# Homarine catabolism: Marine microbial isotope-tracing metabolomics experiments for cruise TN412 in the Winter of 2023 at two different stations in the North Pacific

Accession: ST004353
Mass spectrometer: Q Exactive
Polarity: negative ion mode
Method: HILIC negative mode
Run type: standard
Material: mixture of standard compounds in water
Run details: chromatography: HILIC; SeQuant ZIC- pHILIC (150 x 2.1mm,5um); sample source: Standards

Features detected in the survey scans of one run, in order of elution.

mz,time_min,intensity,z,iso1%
134.894,17.23,3.7e4,-,-
135.944,17.26,3.2e5,-,-
114.933,17.28,7.9e4,-,-
61.027,17.28,7.4e4,-,-
241.923,17.28,4.0e4,-,-
115.029,17.28,3.9e4,-,-
164.082,17.29,3.8e4,-,-
225.089,17.29,3.6e4,-,-
76.987,17.32,5.7e4,-,-
94.040,17.32,3.6e4,-,-
110.043,17.34,5.6e4,-,-
151.050,17.34,3.8e4,-,-
122.035,17.35,3.1e5,-,-
144.056,17.35,1.3e5,-,-
135.067,17.35,5.8e4,-,-
210.078,17.35,5.2e4,-,-
179.057,17.35,4.7e4,-,-
147.030,17.35,4.4e4,-,-
196.062,17.35,4.2e4,-,-
188.057,17.35,4.2e4,-,-
117.045,17.35,4.0e4,-,-
169.051,17.35,3.9e4,-,-
228.089,17.35,3.9e4,-,-
230.104,17.35,3.7e4,-,-
132.019,17.35,3.7e4,-,-
162.078,17.37,4.1e4,-,-
137.940,17.39,1.6e5,-,-
61.027,17.40,5.3e4,-,-
110.024,17.40,3.8e4,-,-
61.017,17.43,2.8e5,-,-
135.944,17.45,3.5e5,-,-
111.936,17.45,3.7e4,-,-
107.037,17.46,3.8e4,-,-
184.937,17.57,5.2e4,-,-
193.972,17.59,3.9e4,-,-
61.115,17.63,1.7e5,-,-
211.277,17.63,3.7e4,-,-
89.023,17.65,3.6e4,-,-
162.078,17.68,4.8e4,-,-
61.017,17.70,2.5e5,-,-
241.923,17.70,4.6e4,-,-
61.043,17.70,4.2e4,-,-
211.911,17.73,7.7e4,-,-
212.235,17.73,5.2e4,-,-
190.918,17.73,5.0e4,-,-
104.024,17.73,4.8e4,-,-
84.027,17.73,3.7e4,-,-
61.002,17.74,1.8e5,-,-
160.062,17.74,5.6e4,-,-
158.035,17.74,3.7e4,-,-
115.029,17.77,4.8e4,-,-
158.071,17.77,3.5e4,-,-
135.030,17.79,5.0e4,-,-
228.089,17.79,4.2e4,-,-
112.936,17.82,3.1e5,-,-
173.082,17.82,8.4e4,-,-
161.082,17.82,5.2e4,-,-
212.132,17.82,3.6e4,-,-
214.081,17.84,9.5e4,-,-
76.987,17.84,8.1e4,-,-
188.057,17.84,3.7e4,-,-
99.019,17.85,1.1e5,-,-
114.018,17.85,8.7e4,-,-
156.056,17.85,5.3e4,-,-
151.061,17.85,5.1e4,-,-
123.055,17.87,1.6e5,-,-
61.027,17.87,6.6e4,-,-
76.003,17.87,5.8e4,-,-
135.067,17.87,3.6e4,-,-
112.998,17.90,4.1e4,-,-
61.017,17.91,2.5e5,-,-
142.040,17.91,3.8e4,-,-
199.062,17.93,4.1e4,-,-
164.082,17.94,4.5e4,-,-
137.046,17.94,4.3e4,-,-
72.008,17.96,5.2e4,-,-
96.976,17.96,4.1e4,-,-
134.960,17.98,3.9e4,-,-
107.037,17.98,3.9e4,-,-
157.011,17.98,3.6e4,-,-
203.093,18.02,3.7e4,-,-
160.062,18.02,3.7e4,-,-
238.949,18.04,3.5e4,-,-
348.881,18.05,4.5e4,-,-
61.004,18.07,5.6e4,-,-
193.972,18.07,3.9e4,-,-
125.035,18.08,1.2e5,-,-
140.965,18.08,1.2e5,-,-
201.078,18.08,6.5e4,-,-
184.062,18.08,5.5e4,-,-
191.093,18.08,3.9e4,-,-
117.045,18.08,3.6e4,-,-
143.035,18.08,3.5e4,-,-
122.035,18.10,3.0e5,-,-
111.055,18.10,1.2e5,-,-
178.061,18.10,5.1e4,-,-
147.030,18.10,4.7e4,-,-
257.947,18.10,4.1e4,-,-
124.058,18.10,3.9e4,-,-
193.073,18.10,3.5e4,-,-
228.089,18.12,3.6e4,-,-
237.124,18.13,4.6e4,-,-
164.939,18.13,3.6e4,-,-
188.057,18.18,5.6e4,-,-
204.088,18.18,3.5e4,-,-
61.037,18.19,4.4e4,-,-
71.013,18.19,3.9e4,-,-
149.962,18.21,5.5e4,-,-
183.067,18.21,4.6e4,-,-
107.037,18.22,4.4e4,-,-
261.913,18.26,4.9e4,-,-
174.078,18.26,3.6e4,-,-
132.019,18.26,3.5e4,-,-
214.081,18.27,1.1e5,-,-
263.912,18.29,4.9e4,-,-
129.029,18.29,4.1e4,-,-
200.094,18.29,3.7e4,-,-
212.236,18.33,4.9e4,-,-
148.112,18.33,3.8e4,-,-
101.034,18.33,3.5e4,-,-
61.017,18.35,3.4e5,-,-
61.027,18.40,7.0e4,-,-
261.913,18.47,4.1e4,-,-
61.001,18.49,2.2e5,-,-
193.972,18.49,3.6e4,-,-
212.017,18.49,3.6e4,-,-
138.019,18.50,4.9e4,-,-
169.097,18.50,3.9e4,-,-
164.939,18.50,3.5e4,-,-
184.062,18.52,4.1e4,-,-
151.050,18.52,4.1e4,-,-
173.977,18.55,3.5e4,-,-
258.944,18.60,3.5e4,-,-
214.080,18.61,1.3e5,-,-
212.235,18.61,5.0e4,-,-
72.008,18.61,3.5e4,-,-
211.912,18.64,6.2e4,-,-
200.094,18.64,3.6e4,-,-
101.034,18.64,3.5e4,-,-
148.112,18.66,3.7e4,-,-
76.987,18.69,7.9e4,-,-
179.057,18.69,5.0e4,-,-
160.062,18.69,4.7e4,-,-
191.093,18.69,4.3e4,-,-
61.002,18.72,1.7e5,-,-
71.013,18.75,3.6e4,-,-
61.115,18.80,1.7e5,-,-
100.003,18.82,3.6e4,-,-
87.019,18.83,4.2e4,-,-
134.959,18.83,3.8e4,-,-
99.925,18.83,3.7e4,-,-
98.035,18.85,5.1e4,-,-
79.029,18.85,4.9e4,-,-
135.067,18.85,4.7e4,-,-
84.027,18.85,4.0e4,-,-
157.011,18.85,3.5e4,-,-
118.941,18.89,2.9e5,-,-
115.075,18.89,1.5e5,-,-
178.061,18.96,5.2e4,-,-
233.906,18.96,3.5e4,-,-
240.896,18.97,4.2e4,-,-
112.998,18.97,3.5e4,-,-
136.051,18.99,3.1e5,-,-
203.093,18.99,4.3e4,-,-
164.082,18.99,3.5e4,-,-
78.958,19.00,1.8e5,-,-
260.874,19.00,4.8e4,-,-
200.094,19.00,4.3e4,-,-
115.029,19.00,4.2e4,-,-
158.046,19.00,4.1e4,-,-
107.037,19.00,3.7e4,-,-
138.931,19.02,1.8e5,-,-
260.861,19.02,8.1e4,-,-
278.871,19.02,4.0e4,-,-
183.067,19.02,3.8e4,-,-
167.927,19.03,5.4e4,-,-
204.911,19.03,3.5e4,-,-
300.853,19.05,5.0e4,-,-
191.093,19.05,4.4e4,-,-
146.920,19.05,4.3e4,-,-
136.051,19.07,3.0e5,-,-
207.953,19.07,5.9e4,-,-
318.851,19.07,5.4e4,-,-
61.027,19.07,5.3e4,-,-
76.003,19.07,4.6e4,-,-
188.057,19.11,5.8e4,-,-
228.089,19.11,5.7e4,-,-
151.061,19.11,4.6e4,-,-
204.088,19.11,4.2e4,-,-
61.001,19.13,2.9e5,-,-
214.081,19.13,1.3e5,-,-
61.027,19.14,7.1e4,-,-
211.911,19.16,8.1e4,-,-
142.040,19.16,3.7e4,-,-
212.235,19.17,6.2e4,-,-
238.948,19.17,3.5e4,-,-
164.082,19.19,5.0e4,-,-
156.056,19.19,4.5e4,-,-
179.057,19.21,5.2e4,-,-
296.897,19.21,4.7e4,-,-
